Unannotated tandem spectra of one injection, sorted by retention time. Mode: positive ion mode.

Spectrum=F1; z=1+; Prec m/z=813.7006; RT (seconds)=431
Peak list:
813.6932 | 1.000
117.0919 | 0.057
97.1025 | 0.053
95.0866 | 0.052
560.1949 | 0.042
571.4845 | 0.042
81.0711 | 0.038
97.0659 | 0.035
351.6741 | 0.034
170.9427 | 0.033
85.0595 | 0.028

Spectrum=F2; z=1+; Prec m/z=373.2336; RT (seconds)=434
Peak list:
327.2264 | 1.000
90.9771 | 0.687
373.2385 | 0.241
328.2331 | 0.182
327.1918 | 0.111
80.9490 | 0.069

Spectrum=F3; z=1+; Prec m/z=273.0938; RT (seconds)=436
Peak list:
273.0938 | 1.000
150.1043 | 0.122
174.0110 | 0.080
165.0107 | 0.069
167.0085 | 0.067
201.1660 | 0.038
232.0712 | 0.035
122.0723 | 0.033
148.0885 | 0.029
151.0989 | 0.029
135.0820 | 0.028
233.0785 | 0.026
176.0084 | 0.025
110.0726 | 0.024
124.0881 | 0.022
149.0830 | 0.021
214.1108 | 0.021
232.1565 | 0.021
176.0942 | 0.021
112.0879 | 0.020
148.9967 | 0.020
134.0723 | 0.020
203.1460 | 0.019
95.0861 | 0.019
147.0686 | 0.018
143.8968 | 0.018
109.0769 | 0.018
163.0993 | 0.018
111.0813 | 0.018
199.1507 | 0.018
138.1033 | 0.017
108.0441 | 0.017
118.9495 | 0.017
188.0959 | 0.016
204.1259 | 0.016
219.0589 | 0.016

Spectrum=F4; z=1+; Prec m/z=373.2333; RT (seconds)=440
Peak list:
327.2264 | 1.000
90.9771 | 0.773
373.2378 | 0.179
328.2367 | 0.173

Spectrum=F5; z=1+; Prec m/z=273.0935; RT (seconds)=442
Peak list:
273.0940 | 1.000
150.1046 | 0.106
230.1435 | 0.065
165.0103 | 0.064
174.0110 | 0.063
232.0704 | 0.045
146.9992 | 0.036
203.1446 | 0.035
176.0087 | 0.035
233.0789 | 0.034
110.0726 | 0.032
150.0935 | 0.028
124.0878 | 0.027
167.0075 | 0.026
122.0722 | 0.026
148.0878 | 0.025
111.0815 | 0.025
228.1265 | 0.024
135.0816 | 0.024
137.0828 | 0.024
256.2653 | 0.022
88.0768 | 0.022
233.1543 | 0.020
149.0837 | 0.019
201.1657 | 0.019
136.0874 | 0.019
112.0877 | 0.019
97.0663 | 0.019
163.0991 | 0.019
107.0870 | 0.018
231.1408 | 0.018
232.1576 | 0.018
109.0773 | 0.017
121.0769 | 0.014
102.0926 | 0.014

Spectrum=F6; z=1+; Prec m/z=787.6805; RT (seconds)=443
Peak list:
787.6779 | 1.000
95.0865 | 0.127
537.5007 | 0.064
545.4610 | 0.058
83.0865 | 0.050
117.0919 | 0.046
89.0617 | 0.046
505.0274 | 0.043
743.3049 | 0.042
709.8307 | 0.039
659.5485 | 0.038
107.9687 | 0.038
229.1630 | 0.038
118.9336 | 0.037
85.1024 | 0.037
450.4594 | 0.035
85.0771 | 0.033

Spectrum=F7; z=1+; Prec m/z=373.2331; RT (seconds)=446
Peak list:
327.2267 | 1.000
90.9771 | 0.620
328.2315 | 0.253
327.1923 | 0.060
80.9491 | 0.038
321.2451 | 0.032
97.0793 | 0.028
88.0273 | 0.027

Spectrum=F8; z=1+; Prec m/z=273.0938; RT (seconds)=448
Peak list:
273.0941 | 1.000
174.0111 | 0.100
150.1044 | 0.100
165.0102 | 0.078
124.0882 | 0.062
233.0784 | 0.055
201.1653 | 0.052
232.0717 | 0.030
110.0727 | 0.030
109.0771 | 0.030
167.0082 | 0.025
111.0813 | 0.024
163.0997 | 0.023
189.1153 | 0.022
203.1457 | 0.022
176.0084 | 0.022
232.1574 | 0.020
97.0658 | 0.020
148.0900 | 0.018
151.0986 | 0.018
80.9490 | 0.018
187.1000 | 0.018
164.0934 | 0.017
122.0720 | 0.016
97.0778 | 0.016
86.8869 | 0.015
192.7820 | 0.015
136.0890 | 0.015
165.1578 | 0.014
79.9252 | 0.014
188.0960 | 0.014
148.8822 | 0.014
146.9987 | 0.014

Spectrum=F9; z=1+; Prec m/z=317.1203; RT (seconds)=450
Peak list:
317.1202 | 1.000
80.9485 | 0.291
82.9462 | 0.128
90.9779 | 0.100
149.0612 | 0.069
150.0646 | 0.029
113.0615 | 0.021
258.8085 | 0.021
140.1188 | 0.020
199.8616 | 0.018

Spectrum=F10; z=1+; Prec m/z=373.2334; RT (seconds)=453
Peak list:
327.2266 | 1.000
90.9771 | 0.711
328.2364 | 0.181
373.2383 | 0.179
327.1924 | 0.061
87.0927 | 0.045
112.0876 | 0.035
110.0305 | 0.031
283.8563 | 0.030

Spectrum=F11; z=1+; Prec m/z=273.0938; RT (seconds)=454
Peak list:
273.0938 | 1.000
150.1040 | 0.079
124.0877 | 0.052
233.0784 | 0.038
174.0101 | 0.036
167.0081 | 0.035
112.0878 | 0.029
148.0876 | 0.029
149.0836 | 0.029
165.0099 | 0.028
134.0725 | 0.028
110.0723 | 0.027
188.0945 | 0.027
136.0883 | 0.024
109.0774 | 0.024
122.0722 | 0.022
85.0771 | 0.022
232.0693 | 0.022
97.0770 | 0.022
204.1267 | 0.021
146.9989 | 0.021
161.0832 | 0.021
80.9489 | 0.020
192.1263 | 0.020
97.0660 | 0.019
229.1232 | 0.019
126.1041 | 0.019
106.0872 | 0.019
173.0843 | 0.017
95.0611 | 0.017
177.0795 | 0.016
189.0784 | 0.016
184.8428 | 0.016
198.0431 | 0.016
121.1028 | 0.016
98.0722 | 0.015

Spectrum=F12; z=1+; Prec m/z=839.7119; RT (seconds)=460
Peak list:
839.7097 | 1.000
95.0866 | 0.107
226.9530 | 0.092
90.9779 | 0.083
621.5784 | 0.069
583.9243 | 0.069
190.7731 | 0.065
117.0923 | 0.062
473.2122 | 0.061
109.1018 | 0.060
97.1025 | 0.059
349.7945 | 0.054
163.8904 | 0.053
153.8490 | 0.053

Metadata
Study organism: Bike
MS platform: Q Exactive
Study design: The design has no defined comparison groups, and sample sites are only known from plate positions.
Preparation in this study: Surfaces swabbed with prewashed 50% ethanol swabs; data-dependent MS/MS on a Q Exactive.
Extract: 50% ethanol swab
Material: swab of bike, helmet or lock surface
Setting: bike and helmet surfaces
Study: Wide MS Course Human Habitat Group 1
